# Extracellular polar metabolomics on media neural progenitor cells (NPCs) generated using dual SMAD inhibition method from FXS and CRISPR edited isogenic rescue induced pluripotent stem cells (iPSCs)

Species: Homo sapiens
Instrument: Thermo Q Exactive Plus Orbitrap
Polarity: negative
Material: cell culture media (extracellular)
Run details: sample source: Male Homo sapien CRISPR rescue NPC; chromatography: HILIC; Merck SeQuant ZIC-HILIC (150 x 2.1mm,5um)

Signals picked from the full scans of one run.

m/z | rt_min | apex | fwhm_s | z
94.924 | 7.51 | 1.5e6 | 9 | -
258.921 | 7.51 | 1.5e6 | 11 | -
330.919 | 7.51 | 1.2e6 | 13 | 1
285.046 | 7.51 | 2.8e6 | 11 | -
406.902 | 7.51 | 2.5e6 | 13 | 1
288.909 | 7.51 | 1.7e6 | 14 | -
217.048 | 7.53 | 2.2e7 | 14 | 1
128.891 | 7.53 | 1.2e7 | 17 | 1
232.924 | 7.53 | 5.5e6 | 13 | -
181.071 | 7.53 | 4.6e6 | 17 | 1
286.912 | 7.53 | 4.2e6 | 14 | -
92.927 | 7.53 | 2.1e6 | 14 | -
134.882 | 7.53 | 9.6e5 | 16 | -
233.924 | 7.53 | 8.7e5 | 13 | 1
310.902 | 7.53 | 7.9e5 | 10 | 1
276.932 | 7.53 | 7.5e5 | 13 | -
96.968 | 7.56 | 2.6e6 | 13 | -
94.924 | 7.58 | 1.5e6 | 6 | -
125.023 | 7.58 | 1.3e6 | 4 | -
98.966 | 7.58 | 1.1e6 | 14 | -
157.051 | 7.58 | 9.9e5 | 6 | -
302.066 | 7.59 | 1.2e6 | 17 | 1
117.018 | 7.60 | 5.0e6 | 20 | 1
128.034 | 7.60 | 4.1e6 | 10 | -
126.935 | 7.60 | 3.2e6 | 10 | -
82.945 | 7.60 | 1.2e6 | 21 | -
133.050 | 7.60 | 9.7e5 | 13 | -
129.031 | 7.60 | 7.8e5 | 36 | -
319.007 | 7.61 | 1.1e6 | 8 | 1
283.030 | 7.61 | 1.0e6 | 7 | 1
84.942 | 7.63 | 7.9e5 | 23 | -
94.979 | 7.68 | 2.2e7 | 9 | -
106.040 | 7.68 | 2.8e6 | 9 | -
71.012 | 7.68 | 1.5e6 | 6 | -
197.807 | 7.68 | 1.3e6 | 10 | -
195.810 | 7.68 | 1.1e6 | 9 | -
162.838 | 7.68 | 9.2e5 | 14 | -
160.841 | 7.68 | 8.9e5 | 27 | -
215.032 | 7.70 | 8.9e7 | 20 | 1
85.028 | 7.70 | 1.9e6 | 7 | -
75.007 | 7.70 | 1.7e6 | 107 | -
125.023 | 7.72 | 2.2e6 | 9 | -
130.086 | 7.75 | 9.1e5 | 21 | 1
293.010 | 7.75 | 2.8e6 | 11 | 1
107.035 | 7.77 | 3.0e6 | 6 | -
134.046 | 7.79 | 9.9e6 | 182 | -
76.969 | 7.79 | 7.8e6 | 9 | -
132.056 | 7.79 | 1.5e6 | 10 | -
106.040 | 7.82 | 5.6e6 | 9 | 1
145.051 | 7.82 | 1.3e6 | 7 | 1
83.024 | 7.82 | 1.1e6 | 7 | -
136.050 | 7.82 | 9.0e5 | 13 | -
193.065 | 7.82 | 7.4e5 | 11 | -
118.050 | 7.84 | 2.0e7 | 13 | 1
89.023 | 7.84 | 7.7e6 | 21 | -
125.023 | 7.84 | 2.5e6 | 9 | -
74.023 | 7.84 | 1.7e6 | 11 | -
298.114 | 7.87 | 4.3e6 | 11 | 1
119.034 | 7.87 | 1.4e6 | 21 | -
154.061 | 7.91 | 4.6e7 | 14 | 1
71.012 | 7.91 | 5.9e6 | 14 | -
93.044 | 7.91 | 9.5e5 | 9 | -
83.012 | 7.91 | 8.5e5 | 18 | -
94.979 | 7.94 | 2.7e7 | 7 | -
88.039 | 7.94 | 4.8e6 | 6 | -
145.051 | 7.94 | 1.8e6 | 6 | -
130.086 | 7.94 | 1.0e6 | 30 | 1
91.029 | 7.94 | 8.0e5 | 10 | -
157.051 | 7.94 | 7.8e5 | 6 | -
334.126 | 7.96 | 9.2e5 | 13 | -
125.023 | 7.98 | 3.1e6 | 10 | -
127.050 | 7.98 | 8.1e5 | 4 | -
237.124 | 7.99 | 9.3e5 | 24 | 1
71.012 | 8.01 | 7.3e6 | 4 | -
88.039 | 8.01 | 7.1e6 | 7 | 1
114.026 | 8.01 | 9.4e5 | 28 | -
359.120 | 8.01 | 8.2e5 | 12 | 1
237.091 | 8.01 | 4.2e6 | 17 | 1
94.979 | 8.03 | 3.0e7 | 6 | -
367.105 | 8.03 | 2.9e7 | 15 | 1
179.055 | 8.03 | 7.9e6 | 21 | 1
87.007 | 8.03 | 2.2e6 | 26 | -
75.007 | 8.03 | 1.9e6 | 16 | -
119.034 | 8.03 | 1.9e6 | 6 | 1
192.087 | 8.03 | 1.6e6 | 20 | 1
149.045 | 8.03 | 7.3e5 | 21 | -
366.109 | 8.04 | 6.8e6 | 16 | -
401.076 | 8.04 | 1.3e6 | 11 | 1
113.023 | 8.05 | 1.5e7 | 24 | -
89.023 | 8.05 | 1.1e7 | 13 | -
101.023 | 8.05 | 8.5e6 | 31 | 1
85.028 | 8.05 | 4.5e6 | 24 | 1
143.034 | 8.05 | 3.6e6 | 28 | 1
145.051 | 8.05 | 2.2e6 | 6 | -
547.169 | 8.05 | 2.2e6 | 12 | 1
83.012 | 8.05 | 1.1e6 | 17 | -
325.184 | 8.05 | 8.6e5 | 19 | 1
72.992 | 8.05 | 8.3e5 | 27 | -
445.083 | 8.06 | 7.6e5 | 13 | 1
73.028 | 8.08 | 1.0e6 | 25 | -
311.169 | 8.08 | 9.6e5 | 21 | 1
76.969 | 8.10 | 8.2e6 | 23 | -
131.034 | 8.10 | 3.5e6 | 43 | -
95.979 | 8.10 | 1.6e6 | 35 | -
96.976 | 8.10 | 1.1e6 | 31 | -
97.028 | 8.10 | 9.9e5 | 28 | -
361.007 | 8.10 | 8.8e5 | 18 | 1
385.092 | 8.11 | 7.6e5 | 10 | -
161.045 | 8.13 | 1.6e7 | 45 | 1
325.125 | 8.13 | 1.5e7 | 12 | 1
71.012 | 8.13 | 7.1e6 | 6 | -
125.023 | 8.13 | 3.2e6 | 4 | -
75.007 | 8.13 | 1.7e6 | 54 | -
145.054 | 8.13 | 1.4e6 | 10 | -
367.082 | 8.13 | 1.3e6 | 10 | 1
106.040 | 8.15 | 1.7e7 | 6 | 1
107.035 | 8.15 | 1.1e7 | 4 | 1
109.039 | 8.15 | 5.6e6 | 6 | 1
132.056 | 8.15 | 4.5e6 | 6 | 1
145.052 | 8.15 | 3.8e6 | 6 | -
313.113 | 8.15 | 3.0e6 | 18 | 1
83.024 | 8.15 | 2.9e6 | 6 | -
121.051 | 8.15 | 2.1e6 | 6 | -
91.029 | 8.15 | 2.1e6 | 6 | -
118.040 | 8.15 | 2.0e6 | 6 | -
122.035 | 8.15 | 1.9e6 | 6 | -
148.050 | 8.15 | 1.9e6 | 6 | -
157.051 | 8.15 | 1.9e6 | 6 | -
145.067 | 8.15 | 1.8e6 | 7 | -
163.061 | 8.15 | 1.7e6 | 6 | -
136.050 | 8.15 | 1.7e6 | 6 | -
134.035 | 8.15 | 1.7e6 | 7 | -
125.034 | 8.15 | 1.6e6 | 7 | -
120.055 | 8.15 | 1.5e6 | 6 | -
130.040 | 8.15 | 1.4e6 | 4 | -
171.067 | 8.15 | 1.4e6 | 7 | -
133.050 | 8.15 | 1.4e6 | 17 | -
92.024 | 8.15 | 1.3e6 | 7 | -
159.067 | 8.15 | 1.3e6 | 6 | -
121.040 | 8.15 | 1.2e6 | 92 | -
105.045 | 8.15 | 1.2e6 | 7 | -
175.062 | 8.15 | 1.2e6 | 6 | -
186.078 | 8.15 | 1.1e6 | 6 | -
150.066 | 8.15 | 1.1e6 | 6 | -
108.019 | 8.15 | 1.0e6 | 6 | -
124.050 | 8.15 | 9.8e5 | 6 | -
81.044 | 8.15 | 8.8e5 | 20 | -
93.008 | 8.15 | 8.6e5 | 8 | -
189.077 | 8.15 | 8.6e5 | 6 | -
98.023 | 8.15 | 8.2e5 | 24 | -
123.055 | 8.15 | 7.7e5 | 14 | -
82.028 | 8.17 | 2.3e6 | 10 | -
307.115 | 8.17 | 1.9e6 | 11 | 1
129.038 | 8.17 | 1.6e6 | 7 | -
187.072 | 8.17 | 9.8e5 | 14 | -
90.008 | 8.17 | 8.7e5 | 7 | -
145.061 | 8.20 | 2.9e8 | 16 | 1
165.018 | 8.20 | 8.9e5 | 14 | -
128.034 | 8.22 | 2.9e7 | 11 | 1
127.050 | 8.22 | 2.7e7 | 16 | 1
124.006 | 8.22 | 6.9e6 | 14 | 1
133.013 | 8.22 | 3.4e6 | 7 | -
290.088 | 8.22 | 3.0e6 | 9 | 1
146.058 | 8.22 | 2.2e6 | 16 | 1
101.071 | 8.22 | 1.5e6 | 14 | -
459.170 | 8.22 | 8.2e5 | 16 | 1
200.056 | 8.22 | 7.7e5 | 28 | -
131.045 | 8.24 | 7.4e6 | 6 | -
167.043 | 8.24 | 7.9e5 | 23 | -
94.979 | 8.27 | 3.0e7 | 14 | -
125.023 | 8.27 | 2.6e6 | 34 | -
96.976 | 8.27 | 1.1e6 | 20 | -
466.124 | 8.29 | 1.2e6 | 11 | 1
124.039 | 8.29 | 8.0e5 | 86 | -
131.045 | 8.34 | 1.2e7 | 10 | 1
113.034 | 8.34 | 2.0e6 | 13 | 1
319.027 | 8.34 | 2.0e6 | 21 | -
114.018 | 8.34 | 1.1e6 | 13 | -
487.178 | 8.34 | 1.1e7 | 11 | 1
341.109 | 8.39 | 3.8e6 | 13 | 1
473.163 | 8.39 | 2.7e6 | 10 | 1
107.035 | 8.41 | 3.4e6 | 6 | -
130.086 | 8.41 | 9.7e5 | 7 | -
377.086 | 8.41 | 1.3e6 | 13 | 1
89.023 | 8.43 | 3.8e6 | 21 | -
154.946 | 8.43 | 3.0e6 | 6 | -
76.969 | 8.46 | 5.9e6 | 7 | -
106.040 | 8.50 | 6.9e6 | 16 | -
91.029 | 8.50 | 8.8e5 | 14 | -
104.034 | 8.53 | 1.1e7 | 6 | -
130.086 | 8.53 | 9.0e5 | 10 | -
94.979 | 8.55 | 2.3e7 | 11 | -
117.018 | 8.55 | 1.1e6 | 32 | -
106.040 | 8.60 | 1.1e7 | 6 | 1
107.035 | 8.60 | 7.4e6 | 6 | 1
76.969 | 8.60 | 5.7e6 | 4 | -
145.051 | 8.60 | 2.8e6 | 6 | -
132.056 | 8.60 | 2.7e6 | 17 | 1
83.024 | 8.60 | 2.1e6 | 6 | -
91.029 | 8.60 | 1.5e6 | 6 | -
